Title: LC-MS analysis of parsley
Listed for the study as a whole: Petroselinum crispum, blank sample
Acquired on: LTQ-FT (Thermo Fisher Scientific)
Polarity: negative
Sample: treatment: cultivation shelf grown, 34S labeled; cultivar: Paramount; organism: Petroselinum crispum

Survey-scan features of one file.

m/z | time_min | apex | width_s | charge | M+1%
273.9594 | 9.31 | 2.4e4 | 7 | - | -
418.8943 | 9.51 | 3.5e4 | 16 | - | -
803.8487 | 9.65 | 2.3e4 | 33 | - | -
689.8682 | 9.65 | 2.3e4 | 36 | - | -
718.8599 | 9.68 | 2.5e4 | 35 | - | -
388.9369 | 9.71 | 1.1e5 | 46 | - | -
587.9060 | 9.71 | 4.6e4 | 34 | - | -
614.8999 | 9.71 | 4.6e4 | 38 | - | -
615.9008 | 9.71 | 3.4e4 | 34 | - | -
473.9254 | 9.71 | 3.0e4 | 42 | - | -
588.9021 | 9.73 | 5.0e4 | 36 | 1 | 52
474.9223 | 9.73 | 3.4e4 | 42 | - | -
729.8813 | 9.73 | 3.1e4 | 16 | - | -
860.8375 | 9.73 | 2.6e4 | 31 | 1 | 63
730.8786 | 9.73 | 2.5e4 | 30 | 1 | 55
617.8977 | 9.73 | 2.3e4 | 28 | - | -
472.9248 | 9.76 | 5.7e4 | 42 | - | -
616.8968 | 9.76 | 3.1e4 | 38 | - | -
501.9205 | 9.78 | 1.1e5 | 40 | 1 | 10
964.8359 | 9.78 | 3.8e4 | 40 | - | -
558.9102 | 9.78 | 3.1e4 | 32 | 1 | 50
574.8877 | 9.78 | 2.5e4 | 42 | 1 | 56
158.9782 | 9.78 | 2.3e4 | 44 | - | -
387.9400 | 9.81 | 9.9e4 | 46 | - | -
586.9052 | 9.81 | 7.3e4 | 40 | - | -
744.8580 | 9.81 | 4.6e4 | 38 | - | -
614.7437 | 9.81 | 3.2e4 | 42 | - | -
859.8395 | 9.81 | 2.5e4 | 29 | 2 | 61
560.3262 | 9.81 | 2.2e4 | 42 | - | -
273.9597 | 9.84 | 8.4e4 | 44 | - | -
519.2146 | 9.84 | 3.8e4 | 40 | - | -
1124.1285 | 9.84 | 2.6e4 | 40 | - | -
717.8640 | 9.84 | 2.5e4 | 33 | - | -
563.8372 | 9.84 | 2.2e4 | 38 | - | -
602.8828 | 9.87 | 9.5e4 | 42 | 1 | 62
843.1054 | 9.87 | 4.1e4 | 38 | - | -
620.8570 | 9.87 | 3.2e4 | 34 | 1 | 37
561.1998 | 9.87 | 2.5e4 | 40 | - | -
389.9375 | 9.87 | 2.5e4 | 47 | - | -
690.9141 | 9.87 | 2.4e4 | 16 | - | -
